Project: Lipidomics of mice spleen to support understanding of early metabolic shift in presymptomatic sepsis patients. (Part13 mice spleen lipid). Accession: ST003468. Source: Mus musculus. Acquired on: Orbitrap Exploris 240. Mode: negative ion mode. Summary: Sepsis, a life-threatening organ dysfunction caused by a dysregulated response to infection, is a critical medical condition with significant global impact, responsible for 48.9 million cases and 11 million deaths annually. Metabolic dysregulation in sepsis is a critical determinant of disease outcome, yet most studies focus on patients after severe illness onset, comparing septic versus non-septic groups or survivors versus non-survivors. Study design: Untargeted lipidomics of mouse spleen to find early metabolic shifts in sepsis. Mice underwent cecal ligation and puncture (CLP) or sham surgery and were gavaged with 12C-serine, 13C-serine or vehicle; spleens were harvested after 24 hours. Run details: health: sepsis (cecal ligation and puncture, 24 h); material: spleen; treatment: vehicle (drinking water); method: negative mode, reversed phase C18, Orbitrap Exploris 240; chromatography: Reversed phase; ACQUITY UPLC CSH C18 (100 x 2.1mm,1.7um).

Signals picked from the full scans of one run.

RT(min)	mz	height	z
3.75	445.084	2.9e5	-
3.75	783.097	2.8e5	1
3.75	431.104	2.7e5	-
3.75	773.069	2.5e5	1
3.75	433.103	2.5e5	-
3.75	886.052	2.4e5	1
3.75	201.071	2.4e5	-
3.75	807.043	2.3e5	-
3.75	508.876	2.3e5	-
3.75	896.081	2.1e5	-
3.75	790.174	2.0e5	-
3.75	845.145	1.6e5	-
3.75	227.494	1.5e5	-
3.75	856.052	1.5e5	-
3.75	326.187	1.4e5	-
3.76	447.064	7.1e5	1
3.76	869.053	5.0e5	-
3.76	849.123	4.8e5	1
3.76	754.178	4.6e5	-
3.76	843.146	3.9e5	-
3.76	812.104	3.9e5	1
3.76	709.170	3.7e5	1
3.76	841.173	3.4e5	-
3.76	842.172	3.3e5	-
3.76	507.121	3.1e5	-
3.76	816.070	3.0e5	1
3.76	815.153	2.7e5	-
3.76	797.165	2.6e5	1
3.76	774.144	2.4e5	-
3.76	845.061	2.0e5	-
3.76	897.082	1.9e5	-
3.76	461.116	1.3e5	-
3.76	521.081	1.2e5	-
3.77	831.094	6.4e5	1
3.77	870.048	5.0e5	1
3.77	357.014	4.1e5	-
3.77	878.077	2.6e5	-
3.77	841.070	2.3e5	-
3.78	844.014	7.4e5	1
3.78	785.095	1.5e5	-
3.79	831.045	5.3e5	1
3.79	645.130	4.9e5	1
3.79	669.120	4.2e5	1
3.79	842.070	2.2e5	-
3.79	1347.248	2.0e5	1
3.79	844.149	1.9e5	-
3.79	767.487	1.4e5	-
3.79	854.048	1.4e5	-
3.79	294.885	1.3e5	-
3.79	479.224	1.0e5	-
3.79	862.072	1.0e5	-
3.80	754.076	4.5e5	1
3.80	738.014	2.1e5	1
3.80	483.348	1.1e5	-
3.82	568.112	5.1e5	1
3.82	734.018	4.3e5	1
3.82	588.170	1.8e5	1
3.82	591.118	1.3e5	-
3.83	559.216	6.6e5	1
3.83	578.141	5.3e5	1
3.83	572.107	1.2e5	-
3.87	341.049	2.2e5	-
3.88	755.115	6.9e5	1
3.88	774.039	6.2e5	1
3.88	784.068	4.8e5	1
3.88	209.834	1.2e5	-
3.88	303.939	1.1e5	-
3.89	721.127	2.5e5	1
3.89	748.146	1.6e5	1
3.91	263.889	1.3e5	-
3.91	346.018	1.1e5	-
3.92	210.950	5.4e5	-
3.92	504.135	1.2e5	1
3.94	207.837	3.8e5	-
3.94	493.242	3.1e5	1
3.94	299.002	2.4e5	-
3.94	494.106	1.4e5	1
3.95	715.126	5.1e5	1
3.95	256.955	4.5e5	-
3.95	783.113	1.6e5	1
3.96	502.138	1.9e5	-
3.96	261.892	1.7e5	-
3.96	831.094	1.6e5	1
4.01	867.517	3.3e5	1
4.02	223.028	4.9e5	-
4.02	454.134	4.6e5	1
4.02	729.177	4.6e5	1
4.02	671.098	3.9e5	1
4.02	297.047	2.6e5	1
4.02	504.116	2.4e5	1
4.02	445.238	1.8e5	1
4.02	384.196	1.8e5	1
4.02	387.097	1.1e5	-
4.02	732.176	1.0e5	-
4.03	803.104	6.4e5	-
4.03	641.107	6.1e5	1
4.03	731.066	5.9e5	1
4.03	804.105	5.4e5	-
4.03	805.104	4.8e5	1
4.03	448.099	4.4e5	1
